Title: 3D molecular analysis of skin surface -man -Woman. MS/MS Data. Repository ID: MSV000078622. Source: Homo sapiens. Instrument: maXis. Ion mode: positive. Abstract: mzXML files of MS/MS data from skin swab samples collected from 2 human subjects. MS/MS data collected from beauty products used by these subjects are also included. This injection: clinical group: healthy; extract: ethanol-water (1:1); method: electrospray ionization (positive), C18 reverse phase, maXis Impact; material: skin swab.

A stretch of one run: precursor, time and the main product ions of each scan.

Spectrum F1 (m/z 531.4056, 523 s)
158.963  3046
226.948  4475
245.108  4666
271.899  3522
278.927  4096
302.948  3142
325.015  3713
357.211  4000
362.936  3522
369.222  3237
398.248  4475
405.926  3618
430.918  2761
464.896  2666
465.282  3904
466.365  3618
466.829  4379
466.915  4283
495.834  4000
525.854  2570
528.148  2666
528.312  4379
528.390  8567
529.250  2570
529.317  10000
529.397  3618
529.832  4096
529.882  3237

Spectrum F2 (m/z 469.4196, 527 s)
185.038  7760
187.085  3284
226.956  4924
259.075  7760
265.964  10000
289.897  6415
296.059  3880
311.124  8655
329.157  6865
356.865  5971
364.188  4477
385.086  4924
390.789  3731
406.908  4775
422.887  2686
423.476  5673
437.306  6713
454.977  6865
455.686  6269
466.321  5822
466.471  2686
466.557  5822
466.807  8509
467.004  4924
467.409  5971
467.766  7164
467.908  2537

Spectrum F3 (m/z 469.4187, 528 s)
135.004  3766
178.032  5295
200.960  5060
240.031  3060
251.110  4825
265.958  5060
268.953  2942
274.164  2589
307.976  2942
341.364  5767
354.013  4118
362.295  4708
381.315  3884
394.673  5767
404.383  5060
409.880  2823
411.271  2589
413.794  3766
424.189  2942
427.351  6354
440.909  2942
443.185  4236
453.751  4825
465.191  2823
466.310  10000
466.832  3529
467.199  4708
467.262  5884

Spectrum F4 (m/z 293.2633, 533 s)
95.008  1298
98.109  1141
112.116  403
136.825  1186
142.117  1052
158.017  2036
158.116  1052
158.963  1544
160.107  470
160.134  10000
161.141  1208
201.163  649
208.100  1186
273.212  671
274.223  939
284.830  850
291.135  626
291.159  850
291.231  693

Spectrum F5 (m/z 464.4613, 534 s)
83.084  3936
92.993  4788
118.119  7446
125.933  4043
141.170  5107
197.230  4043
226.947  6382
244.208  3298
255.272  5850
256.274  6172
262.933  3086
264.960  2979
282.872  3298
283.053  3191
303.314  2554
313.311  3936
346.057  6172
380.464  3403
388.671  3511
389.356  2446
391.836  3298
426.376  4043
445.379  3086
447.411  10000
448.396  2554
449.391  2979

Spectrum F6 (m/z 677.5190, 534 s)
135.007  8849
226.954  4684
270.976  4061
362.914  5208
406.318  5104
406.947  4373
406.985  4896
475.940  5104
524.777  4896
540.877  4165
542.925  10000
566.897  4061
610.913  6771
645.896  7394
653.811  5728
664.396  8330
666.399  7394
667.061  4896
668.116  4477
670.092  5520
673.998  6143
674.881  4061
675.005  4165
675.243  5935
675.414  7914
675.483  5000
675.962  4684

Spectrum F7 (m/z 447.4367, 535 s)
113.134  3062
125.135  2788
127.153  5239
133.084  2585
135.007  2925
141.163  4761
175.135  5308
195.215  5986
197.228  10000
198.241  2585
199.239  3743
234.995  2925
243.748  3333
243.946  2585
255.266  9458
258.944  2585
270.981  2449
296.710  3809
304.928  2654
309.985  3333
310.991  2993
313.308  8501
314.310  8911
359.656  3062
381.306  3945
381.324  3198
382.305  3130
415.171  2993

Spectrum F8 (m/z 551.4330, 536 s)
92.086  2908
153.067  2695
156.068  3191
246.968  2482
260.837  3403
270.981  2766
280.264  10000
289.163  3120
289.203  2625
299.349  5747
314.270  5107
381.296  2411
388.860  2554
400.897  3191
401.934  2908
437.248  2837
455.189  2340
465.239  2908
481.259  2766
487.304  1915
518.373  4680
527.356  2979
534.483  2198
538.603  1986
548.369  3120
549.132  2128
549.320  1986
549.697  4043

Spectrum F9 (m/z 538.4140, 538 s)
135.001  10000
158.963  2767
192.939  3035
200.948  3750
201.036  3927
257.199  4554
264.928  3481
265.967  3750
268.213  3839
270.994  4285
300.276  2767
335.977  3392
355.254  2946
363.254  2946
401.934  5446
404.914  3658
430.934  4016
447.890  3658
455.300  3569
456.328  3302
469.930  2677
470.922  3839
505.111  3481
507.803  4104
535.296  2856
536.162  2946
536.403  4196

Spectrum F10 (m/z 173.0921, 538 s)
107.968  7367
145.089  7894
154.853  10000

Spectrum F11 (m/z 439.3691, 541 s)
135.117  3714
148.986  4667
168.096  3905
179.979  4476
241.189  1524
253.238  2857
255.250  4953
262.924  2952
268.957  3905
321.259  2572
345.007  2572
351.088  3714
354.778  4573
362.087  1333
373.129  4476
373.222  3334
404.940  3620
406.211  4096
437.238  10000

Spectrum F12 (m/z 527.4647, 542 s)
117.090  3922
226.951  3432
252.874  2354
252.962  4313
257.188  4510
259.124  2549
281.766  4609
294.999  4313
320.860  3235
320.906  2549
324.219  4412
344.988  3432
389.909  4021
393.177  2549
427.191  3628
429.786  4313
436.222  4313
446.801  3922
453.328  2745
496.831  4313
512.041  4803
518.265  2451
523.384  2844
524.258  2648
524.898  4708
525.288  10000
525.418  4901
525.882  4609
